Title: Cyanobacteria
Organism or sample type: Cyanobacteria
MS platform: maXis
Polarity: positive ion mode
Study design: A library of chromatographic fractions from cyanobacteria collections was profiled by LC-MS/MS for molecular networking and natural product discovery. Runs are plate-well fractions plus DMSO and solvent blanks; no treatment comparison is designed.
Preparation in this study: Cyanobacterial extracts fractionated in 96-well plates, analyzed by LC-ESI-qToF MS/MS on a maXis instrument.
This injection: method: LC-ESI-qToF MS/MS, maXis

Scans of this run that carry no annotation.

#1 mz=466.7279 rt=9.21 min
196.852 69
211.090 62
242.290 91
262.917 69
270.318 69
288.930 62
331.946 74
395.298 100
402.958 71
422.085 64
449.299 67
451.364 60
464.286 69

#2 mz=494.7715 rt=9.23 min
90.977 18
158.959 18
226.952 100
270.311 22
273.127 21
288.919 95
362.929 26
382.307 35
414.812 18
422.703 19
424.894 21
430.917 26
451.809 20
492.555 19

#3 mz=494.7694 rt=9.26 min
137.076 13
158.962 32
184.888 13
226.948 100
270.315 17
288.920 16
306.898 13
362.926 21
380.925 15
449.191 12
469.119 13
478.388 16
492.551 15
492.663 14

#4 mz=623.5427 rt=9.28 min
90.874 57
158.961 79
459.208 56
476.221 60
500.221 50
525.396 46
535.282 59
545.256 48
547.269 57
563.259 82
573.244 100
592.260 74
606.288 48
621.429 71

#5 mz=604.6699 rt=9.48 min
107.964 85
162.994 80
226.947 93
266.176 69
299.161 74
300.912 69
310.010 65
363.051 69
401.931 74
405.273 76
446.876 67
460.763 78
469.931 100
587.361 67

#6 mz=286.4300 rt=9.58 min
90.979 24
127.072 29
165.019 24
184.893 34
220.934 40
227.192 21
233.823 24
240.960 23
244.261 24
269.127 24
269.293 24
269.316 22
284.291 100
284.324 20

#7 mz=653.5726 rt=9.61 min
226.950 51
450.823 44
451.276 44
452.210 44
465.225 68
466.230 44
503.243 49
521.300 86
549.283 62
566.289 100
620.397 59
635.285 45
636.274 84
650.417 44

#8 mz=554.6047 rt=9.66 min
152.924 88
177.111 88
207.241 88
254.146 90
298.032 80
301.104 76
318.779 76
349.990 85
420.265 75
441.326 80
543.379 85
543.883 80
551.881 100
552.399 78

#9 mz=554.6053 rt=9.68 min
133.090 59
158.959 46
244.174 50
262.919 40
301.211 38
354.888 57
417.232 46
442.126 45
461.009 43
465.317 38
551.350 58
551.630 38
551.893 100
553.071 68

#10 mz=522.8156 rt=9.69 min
184.882 60
211.146 68
252.881 75
270.320 88
276.135 57
288.921 57
307.223 62
317.902 74
318.815 54
320.865 100
489.294 71
520.376 74
520.453 60
521.057 57

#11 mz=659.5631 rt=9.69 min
184.888 31
200.951 34
278.187 32
389.847 55
429.193 56
456.837 30
484.215 29
518.340 31
537.240 29
587.253 44
599.266 100
600.268 52
610.267 49
641.268 43

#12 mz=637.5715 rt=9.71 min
459.221 9
473.232 9
499.214 11
503.241 11
515.243 12
549.285 10
559.271 100
560.271 43
561.279 11
578.291 8
587.267 24
588.269 14
619.292 63
620.292 31

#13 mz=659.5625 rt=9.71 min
226.952 91
508.196 42
540.219 57
561.285 52
585.274 63
599.259 95
600.257 50
601.264 100
609.236 60
610.251 44
615.302 49
627.258 51
629.296 38
641.274 46

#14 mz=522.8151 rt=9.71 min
184.892 94
239.143 71
270.318 92
320.858 62
334.215 75
385.171 83
388.882 71
430.221 100
488.350 79
489.802 73
519.348 87
520.593 73
521.273 83

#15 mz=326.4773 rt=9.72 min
111.114 33
114.089 43
136.108 36
192.870 34
192.912 33
232.958 47
233.901 38
256.260 100
257.276 45
263.704 44
286.307 36
287.314 32
297.295 34
317.304 39

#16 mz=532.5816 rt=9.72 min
162.936 53
175.126 67
179.120 71
185.132 74
186.089 64
221.140 64
227.947 68
273.168 57
298.676 87
463.389 57
475.148 68
496.816 53
521.368 100
530.820 55

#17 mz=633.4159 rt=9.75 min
158.965 24
226.951 48
362.923 30
421.244 18
430.915 42
459.228 21
473.233 19
503.242 23
549.289 23
559.268 100
564.264 19
587.269 41
619.292 40
620.293 22

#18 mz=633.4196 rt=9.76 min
226.951 100
362.920 90
430.909 51
460.223 47
485.246 47
545.250 39
549.284 63
559.268 89
560.266 69
573.243 43
587.273 58
619.296 41
631.437 39
633.413 47

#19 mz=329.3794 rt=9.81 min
195.096 35
250.037 33
264.888 31
268.271 52
271.116 33
285.805 33
286.280 100
303.290 38
304.291 47
313.036 31
313.170 31
317.162 35
317.251 33
327.233 44

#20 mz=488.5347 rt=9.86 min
147.084 57
210.114 57
224.211 59
226.950 74
276.144 55
351.717 57
378.860 54
407.927 67
465.406 67
478.334 100
478.861 58
485.283 65
485.343 99
486.823 57

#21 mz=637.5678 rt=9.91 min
158.962 23
201.115 19
226.950 100
288.933 19
362.927 85
372.408 16
430.918 33
485.228 19
495.395 16
498.897 32
531.060 22
560.270 27
619.297 26
634.420 16

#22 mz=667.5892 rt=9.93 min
226.950 82
392.144 29
422.240 32
451.742 33
465.227 51
466.239 32
479.201 29
503.255 48
521.293 54
522.293 29
549.285 77
551.264 55
566.280 100
593.269 39

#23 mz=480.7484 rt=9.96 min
128.953 61
156.137 74
177.121 60
226.951 66
321.174 61
321.240 81
373.216 66
413.267 100
413.339 63
416.175 61
423.715 67
425.486 69
441.275 71
442.330 66

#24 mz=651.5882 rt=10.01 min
473.234 40
474.236 26
486.208 31
504.244 38
549.290 48
559.273 100
560.275 45
561.283 71
562.291 42
587.267 50
620.415 35
633.305 63
648.428 35
649.459 36

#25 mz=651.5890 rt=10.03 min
226.947 10
459.216 12
477.227 13
499.213 10
549.283 14
559.270 100
560.275 56
561.280 13
579.299 11
587.264 40
588.263 12
633.308 43
634.311 21
649.464 10

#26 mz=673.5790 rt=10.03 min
158.960 43
226.950 96
488.294 55
488.342 45
499.206 46
583.261 48
587.266 48
599.258 77
600.267 52
601.269 100
602.289 50
621.594 44
627.248 54
628.260 49

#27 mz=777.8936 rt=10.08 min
216.929 25
226.921 33
226.949 100
287.156 26
305.165 25
306.234 27
309.127 29
362.924 26
367.082 26
436.980 25
494.565 30
566.884 33
578.838 30
774.859 33

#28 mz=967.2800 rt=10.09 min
200.946 6
226.951 14
227.782 7
444.856 10
492.559 7
494.561 100
495.299 25
495.566 53
496.299 7
496.578 8
634.860 7
650.868 7
807.254 8
898.228 7

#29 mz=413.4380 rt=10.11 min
163.144 23
171.007 19
299.754 20
301.109 20
301.137 36
302.140 21
304.152 19
345.895 25
355.175 25
367.326 19
371.166 55
410.467 68
411.307 37
411.475 100

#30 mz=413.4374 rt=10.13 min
109.101 37
133.089 12
135.052 12
158.963 14
203.027 12
209.031 12
226.948 13
245.069 12
301.143 21
353.302 12
371.162 23
410.472 100
411.307 17
411.475 83

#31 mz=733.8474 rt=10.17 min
158.962 47
226.953 67
252.877 48
430.901 100
441.320 46
459.845 50
494.559 94
633.176 47
660.173 78
660.349 47
662.169 47
669.802 50
689.183 51
717.197 61

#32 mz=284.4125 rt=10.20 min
99.105 49
111.125 49
123.080 66
123.113 52
149.986 57
163.877 69
192.777 52
205.056 54
214.051 51
214.273 53
238.245 57
251.155 57
268.290 100
279.915 52

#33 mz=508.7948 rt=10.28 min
133.084 42
158.962 47
162.936 47
195.143 43
226.949 100
238.906 52
306.896 44
371.168 74
389.180 47
424.147 48
439.145 43
467.381 47
474.229 45
506.570 72

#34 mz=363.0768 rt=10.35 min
90.975 11
132.988 6
158.964 79
159.967 7
226.950 100
228.954 7
229.063 8
297.151 6
301.181 6
319.930 8
340.865 6
360.311 10
360.988 6
361.241 6

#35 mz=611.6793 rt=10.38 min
173.149 54
226.945 80
288.912 55
328.323 55
331.184 53
577.913 65
588.432 59
598.101 68
600.429 56
602.921 55
608.614 64
608.956 76
609.440 98
609.945 100

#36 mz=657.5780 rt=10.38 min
184.888 90
185.888 67
252.882 99
252.965 74
262.859 60
312.196 63
388.859 79
524.819 95
539.233 70
556.288 60
585.284 100
587.105 78
612.420 74
655.441 62

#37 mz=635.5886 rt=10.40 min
158.962 18
226.950 100
294.935 19
362.924 77
430.912 68
460.227 14
461.229 16
498.905 19
500.912 14
561.289 74
562.289 32
563.298 22
566.881 20
607.287 15

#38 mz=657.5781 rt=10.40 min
184.887 90
226.946 90
272.698 96
320.217 88
320.859 83
371.851 100
387.201 85
447.305 92
466.521 92
498.303 85
502.884 85
529.368 98
541.235 81
592.800 85

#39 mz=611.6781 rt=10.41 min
162.903 64
226.948 81
336.917 93
378.902 64
431.923 61
473.843 63
546.971 67
549.298 63
577.330 100
582.409 71
589.736 76
603.524 67
609.454 75
609.513 83

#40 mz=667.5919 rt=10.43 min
226.950 33
430.920 16
465.224 33
480.247 16
503.243 28
504.246 15
549.284 38
565.296 25
593.275 100
594.275 30
608.296 15
635.280 39
665.333 26
665.391 57

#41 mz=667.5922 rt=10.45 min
158.965 17
226.948 37
362.925 32
465.227 25
480.253 27
503.240 41
549.286 36
550.288 18
575.258 22
593.272 100
594.275 44
607.283 25
608.297 27
635.280 35

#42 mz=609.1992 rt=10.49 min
226.951 88
252.857 52
279.233 43
301.205 44
320.855 47
406.820 42
477.222 47
503.222 48
550.323 100
573.343 48
577.292 60
577.853 42
577.907 47
578.286 71

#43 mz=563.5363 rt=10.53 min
158.961 38
226.761 28
226.949 100
362.921 86
435.250 68
447.217 30
461.229 35
466.528 31
490.266 50
507.262 38
534.260 59
535.299 67
536.302 37
561.281 28

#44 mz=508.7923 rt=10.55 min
158.959 29
226.949 55
245.785 34
261.042 36
261.145 45
306.892 100
352.782 28
372.161 33
381.295 30
404.736 37
430.911 28
494.437 31
506.507 28
506.583 55

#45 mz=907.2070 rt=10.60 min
158.963 19
226.949 100
294.934 16
362.928 39
430.915 22
494.564 9
566.886 25
634.876 46
665.847 9
702.859 30
758.739 8
770.846 49
771.866 8
903.544 9

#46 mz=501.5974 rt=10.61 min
90.974 6
158.961 20
184.886 10
226.949 100
230.928 7
261.245 8
294.928 12
320.858 20
362.926 18
369.001 7
430.918 6
467.321 6
467.790 6
499.358 12

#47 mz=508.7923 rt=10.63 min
136.004 42
225.066 42
226.950 100
233.083 38
265.274 38
306.895 86
307.901 48
333.401 43
371.161 48
372.168 53
438.166 39
439.152 59
441.295 52
506.584 59

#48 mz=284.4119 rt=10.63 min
95.084 61
97.101 71
112.132 95
116.981 59
131.047 61
178.160 69
202.871 46
228.888 59
243.896 66
263.895 100
266.283 64
282.284 76

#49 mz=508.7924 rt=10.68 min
207.102 69
226.949 75
256.266 77
256.296 69
270.315 63
284.287 87
285.301 68
306.887 63
306.928 100
371.237 65
389.852 63
427.156 63
448.270 80
506.559 82

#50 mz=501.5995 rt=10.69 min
158.960 19
159.965 8
181.037 6
226.951 100
227.953 9
294.939 8
320.862 7
362.925 32
388.849 8
430.911 7
456.855 5
499.357 13
499.557 5
499.984 6

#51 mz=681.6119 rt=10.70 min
158.960 13
465.226 38
466.230 11
479.241 12
480.254 12
503.246 23
504.249 17
549.289 14
565.271 12
577.273 13
593.274 100
594.284 46
595.275 16
649.302 26

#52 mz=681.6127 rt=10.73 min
226.950 24
465.229 39
480.252 22
481.256 18
503.243 26
504.247 19
549.288 50
550.289 18
575.267 15
593.276 100
594.279 30
595.285 15
649.297 22
650.309 23

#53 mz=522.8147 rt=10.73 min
158.963 44
184.887 76
226.955 56
252.894 35
270.315 100
318.867 31
336.129 34
375.255 41
388.861 57
389.865 36
458.448 33
484.398 38
485.498 33
520.585 63

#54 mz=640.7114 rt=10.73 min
158.962 35
174.944 37
226.948 100
283.265 43
283.326 39
291.146 35
355.888 40
362.924 56
439.968 39
535.062 36
605.963 44
634.075 38
638.474 56
638.953 39

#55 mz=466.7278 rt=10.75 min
182.897 52
226.951 99
237.141 45
242.279 66
243.306 56
250.147 46
343.419 65
350.815 58
362.923 100
399.184 55
400.238 58
430.903 85
463.719 45
465.151 48

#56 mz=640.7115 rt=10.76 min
156.989 36
158.963 40
226.949 100
232.907 40
242.921 37
283.257 36
301.165 36
427.305 44
568.970 37
573.941 36
576.365 36
629.477 43
637.405 36
638.425 36

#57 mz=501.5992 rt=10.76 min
90.974 7
138.925 9
158.962 10
226.951 100
227.953 20
252.876 12
294.939 14
298.876 11
320.864 12
362.929 22
388.845 15
418.295 9
430.929 11
499.349 13

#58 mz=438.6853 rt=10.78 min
114.000 59
214.254 52
219.990 49
226.789 47
242.287 67
301.181 55
306.886 40
309.968 55
326.878 53
369.341 68
371.168 100
373.166 40
399.199 47
437.048 44

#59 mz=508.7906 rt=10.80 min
184.885 45
185.893 52
190.993 46
207.135 45
226.945 48
242.926 49
256.258 100
256.294 44
308.899 44
371.162 87
439.206 44
440.166 42
506.665 46
507.288 51

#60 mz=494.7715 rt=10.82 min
158.960 20
226.949 100
242.282 10
250.808 6
270.312 7
284.813 6
294.936 12
362.926 12
430.911 11
453.785 8
471.790 10
489.808 9
492.545 12
493.012 6
